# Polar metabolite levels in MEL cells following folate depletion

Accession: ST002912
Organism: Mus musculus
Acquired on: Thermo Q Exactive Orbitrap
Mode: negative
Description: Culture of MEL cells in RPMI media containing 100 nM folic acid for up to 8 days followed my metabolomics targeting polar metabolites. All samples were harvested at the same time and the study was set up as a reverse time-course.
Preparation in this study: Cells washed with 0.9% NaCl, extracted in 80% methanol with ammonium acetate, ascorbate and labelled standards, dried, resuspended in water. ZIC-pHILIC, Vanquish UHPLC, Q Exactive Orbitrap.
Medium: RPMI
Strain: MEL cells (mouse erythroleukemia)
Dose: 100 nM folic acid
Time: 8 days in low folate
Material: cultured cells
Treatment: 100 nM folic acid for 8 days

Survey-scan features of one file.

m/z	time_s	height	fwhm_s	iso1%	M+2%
344.879	1138	1.9e5	11	-	-
96.978	1138	1.9e5	39	-	-
116.072	1138	1.5e5	179	-	-
417.861	1138	1.3e5	10	-	-
115.040	1138	1.0e5	57	-	-
296.919	1138	9.2e4	6	-	-
311.892	1140	1.9e5	34	-	-
472.850	1140	1.6e5	16	-	-
486.856	1140	1.3e5	10	-	-
803.741	1140	1.2e5	11	-	-
124.041	1140	1.2e5	164	-	-
122.963	1141	4.5e5	13	-	-
951.696	1141	1.5e5	27	-	-
261.918	1141	1.1e5	10	-	-
199.171	1141	1.1e5	29	-	-
228.923	1143	3.6e5	9	-	-
895.709	1143	3.1e5	16	-	-
168.962	1143	3.0e5	38	-	-
813.741	1143	2.7e5	21	-	-
270.929	1143	2.6e5	31	-	-
208.955	1143	2.4e5	34	-	-
180.927	1143	2.2e5	27	-	-
648.457	1143	2.0e5	11	-	-
852.725	1143	1.7e5	20	-	-
146.980	1143	1.6e5	33	-	-
485.855	1143	1.4e5	28	-	-
188.869	1143	1.3e5	13	-	-
182.989	1144	4.9e5	38	-	-
188.947	1144	4.0e5	38	-	-
207.954	1144	3.7e5	34	-	-
454.353	1144	2.8e5	24	-	-
838.398	1144	2.7e5	14	-	-
439.864	1144	2.5e5	26	-	-
538.822	1144	2.4e5	16	-	-
187.956	1144	2.1e5	30	-	-
294.919	1144	2.1e5	27	-	-
123.004	1144	1.8e5	28	-	-
664.785	1144	1.8e5	26	-	-
832.747	1144	1.5e5	9	-	-
626.131	1144	1.3e5	13	-	-
100.990	1144	1.3e5	17	-	-
692.788	1144	1.3e5	28	-	-
253.928	1144	1.2e5	33	-	-
271.946	1144	1.0e5	11	-	-
122.963	1145	4.9e5	14	-	-
102.990	1145	4.7e5	18	-	-
388.889	1145	3.7e5	23	-	-
931.197	1145	3.2e5	23	-	-
378.887	1145	3.2e5	24	-	-
979.349	1145	2.7e5	18	-	-
697.444	1145	2.0e5	10	-	-
156.955	1145	1.9e5	23	-	-
122.974	1145	1.9e5	33	-	-
123.013	1145	1.9e5	18	-	-
246.899	1145	1.7e5	23	-	-
527.832	1145	1.6e5	23	-	-
726.781	1145	1.6e5	21	-	-
611.803	1145	1.4e5	31	-	-
229.026	1145	1.3e5	36	-	-
355.874	1145	1.3e5	13	-	-
373.886	1145	1.3e5	14	-	-
826.235	1145	1.1e5	14	-	-
560.819	1147	4.6e5	23	-	-
167.961	1147	4.6e5	34	-	-
845.231	1147	4.5e5	18	-	-
400.842	1147	4.3e5	27	-	-
719.100	1147	3.9e5	20	-	-
803.075	1147	3.8e5	23	-	-
294.887	1147	3.6e5	30	-	-
548.830	1147	3.6e5	18	-	-
588.837	1147	3.2e5	14	-	-
732.431	1147	3.0e5	23	-	-
707.776	1147	2.6e5	14	-	-
567.833	1147	2.6e5	9	-	-
99.009	1147	2.5e5	42	-	-
124.002	1147	2.4e5	16	-	-
347.865	1147	2.2e5	24	-	-
931.362	1147	2.1e5	21	-	-
399.872	1147	1.8e5	34	-	-
189.009	1147	1.8e5	31	-	-
655.293	1147	1.7e5	18	-	-
70.313	1147	1.7e5	23	-	-
354.894	1147	1.6e5	10	-	-
82.086	1147	1.4e5	18	-	-
352.863	1147	1.3e5	7	-	-
188.870	1147	1.3e5	38	-	-
100.219	1147	1.2e5	24	-	-
408.885	1148	4.4e5	21	-	-
966.019	1148	4.3e5	26	-	-
648.122	1148	4.3e5	17	-	-
754.757	1148	3.9e5	21	-	-
294.922	1148	3.8e5	30	-	-
951.195	1148	3.4e5	11	-	-
91.640	1148	3.3e5	21	-	-
873.719	1148	3.1e5	23	-	-
190.956	1148	2.9e5	24	-	-
683.779	1148	2.8e5	23	94	-
145.979	1148	2.8e5	30	-	-
860.389	1148	2.8e5	18	109	-
333.900	1148	2.6e5	34	-	-
600.818	1148	2.5e5	20	-	-
79.865	1148	2.3e5	21	-	-
202.953	1148	2.3e5	27	-	-
673.800	1148	2.3e5	16	-	-
909.039	1148	2.2e5	28	89	-
452.854	1148	2.2e5	30	-	-
362.893	1148	2.1e5	27	-	-
590.817	1148	2.0e5	27	-	-
706.785	1148	1.8e5	18	-	-
122.932	1148	1.8e5	28	-	-
384.877	1148	1.8e5	18	-	-
644.789	1148	1.7e5	30	-	-
601.807	1148	1.6e5	17	-	-
73.978	1148	1.6e5	24	-	-
70.312	1148	1.5e5	21	-	-
228.841	1148	1.5e5	26	-	-
82.087	1148	1.4e5	18	-	-
142.983	1148	1.4e5	31	-	-
85.752	1148	1.3e5	24	-	-
83.726	1148	1.1e5	24	-	-
335.399	1150	5.2e5	21	-	-
246.943	1150	5.2e5	27	-	-
944.029	1150	4.9e5	13	-	-
826.736	1150	4.7e5	21	-	-
898.212	1150	4.5e5	16	58	-
878.216	1150	3.9e5	24	69	-
100.982	1150	3.1e5	21	-	-
334.918	1150	2.8e5	30	-	-
697.110	1150	2.6e5	16	-	-
803.409	1150	2.5e5	24	-	-
979.683	1150	1.9e5	14	-	-
397.861	1150	1.8e5	17	-	-
141.982	1150	1.7e5	27	-	-
720.770	1150	1.5e5	17	-	-
188.956	1150	1.5e5	30	-	-
76.199	1150	1.4e5	21	-	-
229.048	1150	1.4e5	33	-	-
87.974	1150	1.2e5	16	-	-
87.973	1150	1.1e5	21	-	-
789.744	1151	4.2e5	14	-	-
165.974	1151	3.7e5	23	-	-
134.974	1151	3.1e5	28	-	-
91.638	1151	2.7e5	23	-	-
825.399	1151	2.5e5	21	-	-
478.859	1151	2.4e5	38	-	-
838.731	1151	2.3e5	23	-	-
367.859	1151	2.0e5	11	-	-
293.920	1151	1.8e5	17	-	-
412.887	1151	1.7e5	26	-	-
205.966	1151	1.6e5	13	-	-
944.363	1151	1.6e5	23	-	-
143.108	1151	1.2e5	28	-	-
364.875	1151	1.2e5	23	-	-
614.805	1153	5.2e5	24	-	-
661.452	1153	3.7e5	17	-	-
449.862	1153	3.5e5	16	-	-
522.865	1153	3.4e5	21	-	-
211.953	1153	3.3e5	17	-	-
356.905	1153	3.3e5	26	-	-
767.754	1153	3.2e5	16	-	-
845.732	1153	3.1e5	16	-	-
256.927	1153	2.8e5	27	-	-
620.816	1153	2.8e5	18	-	-
489.855	1153	2.5e5	21	-	-
790.078	1153	2.4e5	18	-	-
383.890	1153	2.3e5	20	-	-
183.984	1153	2.0e5	16	-	-
768.088	1153	2.0e5	24	-	-
931.030	1153	2.0e5	31	-	-
79.864	1153	1.9e5	24	-	-
303.910	1153	1.9e5	21	-	-
402.373	1153	1.7e5	24	-	-
103.414	1153	1.7e5	23	-	-
558.820	1153	1.6e5	28	-	-
244.964	1153	1.6e5	27	-	-
328.880	1153	1.5e5	46	-	-
76.200	1153	1.4e5	23	-	-
103.412	1153	1.4e5	23	-	-
250.940	1153	1.4e5	24	-	-
186.973	1153	1.4e5	36	-	-
295.040	1153	8.1e4	27	-	-
122.972	1154	4.8e5	34	-	-
269.928	1154	4.6e5	26	-	-
825.065	1154	4.2e5	17	-	-
315.402	1154	3.1e5	23	-	-
355.903	1154	3.1e5	18	-	-
866.725	1154	2.3e5	18	-	-
896.042	1154	2.1e5	24	-	-
296.920	1154	1.8e5	23	-	-
122.922	1154	1.7e5	23	-	-
73.977	1154	1.4e5	24	-	-
150.963	1154	1.4e5	17	-	-
392.856	1154	1.3e5	27	-	-
85.751	1154	1.3e5	20	-	-
400.601	1154	9.6e4	11	-	-
91.745	1154	8.1e4	28	-	-
122.973	1155	5.1e5	38	-	-
122.963	1155	5.1e5	20	-	-
99.007	1155	3.3e5	27	-	-
754.423	1155	3.1e5	21	-	-
984.181	1155	2.7e5	20	-	-
732.764	1155	2.7e5	20	-	-
505.836	1155	2.7e5	7	-	-
185.972	1155	2.5e5	34	-	-
123.014	1155	2.0e5	11	-	-
874.053	1155	1.9e5	24	-	-
138.999	1155	9.6e4	14	-	-
561.321	1155	7.6e4	10	-	-
372.895	1157	3.6e5	43	-	-
228.942	1157	3.5e5	31	-	-
386.882	1157	3.2e5	30	-	-
719.434	1157	3.2e5	17	-	-
291.896	1157	2.4e5	23	-	-
420.866	1157	2.1e5	21	-	-
746.753	1157	2.0e5	19	-	-
354.894	1157	1.7e5	10	-	-
188.872	1157	1.6e5	16	-	-
100.959	1157	1.2e5	36	-	-
472.850	1157	1.1e5	16	-	-
228.921	1158	5.0e5	17	-	-
419.868	1158	3.1e5	33	-	-
438.867	1158	2.2e5	28	-	-
313.919	1158	2.1e5	27	-	-
366.886	1158	2.1e5	36	-	-
286.891	1158	1.2e5	36	-	-
205.975	1158	1.1e5	11	-	-
402.886	1158	1.1e5	10	-	-
189.028	1158	1.1e5	10	-	-
228.838	1158	8.7e4	16	-	-
527.331	1160	2.3e5	24	-	-
123.005	1160	1.4e5	17	-	-
271.946	1160	1.1e5	16	-	-
306.923	1161	3.2e5	44	-	-
980.016	1161	1.1e5	13	-	-
682.775	1161	9.9e4	16	-	-
296.920	1161	8.0e4	11	-	-
315.903	1161	7.5e4	10	-	-
331.895	1161	7.3e4	11	-	-
434.845	1163	1.3e5	24	-	-
122.976	1163	9.9e4	26	-	-
122.964	1164	3.5e5	20	-	-
346.889	1164	1.5e5	11	-	-
150.963	1164	1.2e5	10	-	-
523.821	1164	8.2e4	7	-	-
292.909	1164	6.3e4	16	-	-
332.902	1165	1.9e5	24	-	-
200.958	1167	4.9e5	33	-	-
417.860	1167	1.3e5	24	-	-
759.414	1167	4.8e4	9	-	-
799.733	1168	1.2e5	9	-	-
101.981	1168	8.3e4	29	-	-
688.769	1168	6.4e4	10	-	-
100.990	1170	1.9e5	7	-	-
832.716	1170	1.3e5	6	-	-
885.700	1170	1.3e5	4	-	-
852.717	1170	1.1e5	7	-	-
461.838	1170	1.1e5	9	-	-
905.697	1170	9.4e4	9	-	-
156.955	1170	4.8e4	7	-	-
156.909	1170	4.7e4	22	-	-
564.798	1170	3.8e4	10	-	-
266.930	1171	4.5e5	50	-	-
673.772	1171	2.4e5	10	-	-
134.986	1171	2.2e5	27	-	-
640.784	1171	2.0e5	11	-	-
726.753	1171	1.8e5	9	-	-
620.788	1171	1.8e5	9	-	-
693.768	1171	1.6e5	10	-	-
587.801	1171	1.4e5	10	-	-
342.884	1171	1.3e5	14	-	-
808.065	1171	1.1e5	6	-	-
140.966	1171	5.4e4	16	-	-
562.802	1173	2.7e5	12	-	-
840.707	1173	2.2e5	10	-	-
734.740	1173	2.1e5	9	-	-
567.804	1173	1.4e5	13	-	-
779.736	1173	1.4e5	9	-	-
701.755	1173	7.8e4	7	-	-
458.834	1173	7.6e4	9	-	-
293.899	1173	6.7e4	12	-	-
409.358	1173	6.4e4	9	-	-
668.766	1173	6.2e4	7	-	-
246.930	1173	4.2e4	12	-	-
112.988	1173	4.1e4	39	-	-
82.030	1173	2.8e4	17	-	-
522.808	1174	4.9e5	12	-	-
628.775	1174	3.4e5	12	10	-
946.673	1174	1.3e5	9	-	-
648.771	1174	9.5e4	10	-	-
681.758	1174	7.9e4	6	-	-
754.738	1174	7.7e4	6	-	-
787.723	1174	7.7e4	6	-	-
178.976	1174	6.9e4	19	-	-
356.376	1174	6.8e4	12	-	-
392.882	1174	5.8e4	7	-	-
180.959	1174	3.3e4	12	-	-
146.966	1174	2.9e4	12	-	-
145.051	1174	2.8e4	17	-	-
140.940	1175	3.9e5	7	-	-
284.899	1175	2.2e5	13	-	-
288.896	1175	2.0e5	13	-	-
856.680	1175	1.4e5	7	-	-
500.826	1175	1.2e5	9	-	-
689.745	1175	1.1e5	6	-	-
962.646	1175	8.0e4	6	-	-
326.910	1175	6.8e4	10	-	-
656.758	1175	6.3e4	6	-	-
477.813	1175	5.2e4	7	-	-
328.889	1175	4.5e4	14	-	-
253.907	1175	4.0e4	15	-	-
234.945	1175	3.7e4	7	-	-
118.958	1177	5.0e5	6	-	-
472.810	1177	3.9e5	9	-	-
538.781	1177	2.5e5	9	-	-
644.749	1177	2.1e5	6	-	-
363.861	1177	2.1e5	7	-	-
578.776	1177	1.7e5	9	-	-
750.715	1177	1.4e5	7	-	-
383.857	1177	1.4e5	9	-	-
302.891	1177	8.6e4	19	-	-
286.917	1177	7.7e4	12	-	-
872.654	1177	6.5e4	6	-	-
388.869	1177	5.8e4	7	-	-
474.808	1177	5.4e4	7	-	-
348.876	1177	5.3e4	9	-	-
454.841	1177	5.0e4	6	-	-
540.781	1177	3.3e4	6	-	-
344.854	1177	3.0e4	9	-	-
265.149	1177	2.8e4	28	-	-
326.189	1177	2.7e4	13	-	-
178.935	1178	3.7e5	13	-	-
424.830	1178	2.0e5	7	-	-
660.722	1178	1.3e5	6	-	-
222.924	1178	1.3e5	13	-	-
594.749	1178	9.5e4	7	-	-
371.848	1178	9.1e4	6	-	-
766.689	1178	8.0e4	6	-	-
888.628	1178	6.6e4	6	-	-
516.800	1178	6.5e4	6	-	-
379.835	1178	6.5e4	6	-	-
266.914	1178	3.1e4	10	-	-
235.171	1178	3.1e4	16	-	-
488.784	1180	2.4e5	9	-	-
554.757	1180	1.8e5	9	-	-
282.904	1180	1.1e5	15	-	-
676.698	1180	9.3e4	6	-	-
532.773	1180	6.8e4	7	-	-
490.782	1180	5.4e4	6	-	-
138.947	1180	5.3e4	9	-	-
322.897	1180	4.0e4	13	-	-
144.067	1180	3.2e4	13	-	-
176.029	1180	2.6e4	7	-	-
216.932	1181	1.9e5	16	-	-
504.758	1181	1.9e5	9	-	-
570.731	1181	1.8e5	7	-	-
450.789	1181	1.2e5	9	-	-
548.747	1181	1.1e5	7	-	-
220.945	1181	1.1e5	15	-	-
187.935	1181	8.4e4	16	-	-
82.975	1181	7.7e4	9	-	-
440.804	1181	7.5e4	9	-	-
158.951	1181	7.4e4	16	-	-
692.671	1181	6.1e4	6	-	-
610.725	1181	5.8e4	6	-	-
198.963	1181	4.8e4	18	-	-
388.854	1181	4.6e4	9	-	-
269.881	1181	4.3e4	13	-	-
131.072	1181	2.7e4	9	-	-
304.871	1183	3.3e5	13	-	-
161.958	1183	1.8e5	19	-	-
586.705	1183	1.5e5	9	-	-
244.932	1183	1.1e5	16	-	-
708.646	1183	6.5e4	6	-	-
588.703	1183	6.3e4	6	-	-
426.810	1183	6.3e4	12	-	-
506.756	1183	6.0e4	10	-	-
364.850	1183	6.0e4	9	-	-
626.699	1183	5.7e4	6	-	-
344.864	1183	3.6e4	7	-	-
520.732	1184	1.8e5	9	-	-
404.828	1184	1.2e5	13	-	-
117.955	1184	1.1e5	51	-	-
564.723	1184	1.1e5	12	-	-
202.941	1184	8.7e4	13	-	-
238.890	1184	7.8e4	15	-	-
280.851	1184	7.5e4	26	-	-
224.884	1184	6.0e4	20	-	-
220.879	1184	5.7e4	10	-	-
724.619	1184	5.1e4	6	-	-
324.857	1184	4.5e4	12	-	-
686.663	1184	4.0e4	7	-	-
400.791	1186	2.4e5	13	-	-
282.888	1186	1.9e5	19	-	-
602.678	1186	1.5e5	10	-	-
116.955	1186	1.4e5	10	-	-
466.763	1186	1.2e5	12	-	-
604.676	1186	7.0e4	9	-	-
190.036	1186	6.4e4	10	-	-
522.730	1186	5.7e4	12	-	-
702.637	1186	5.4e4	12	-	-
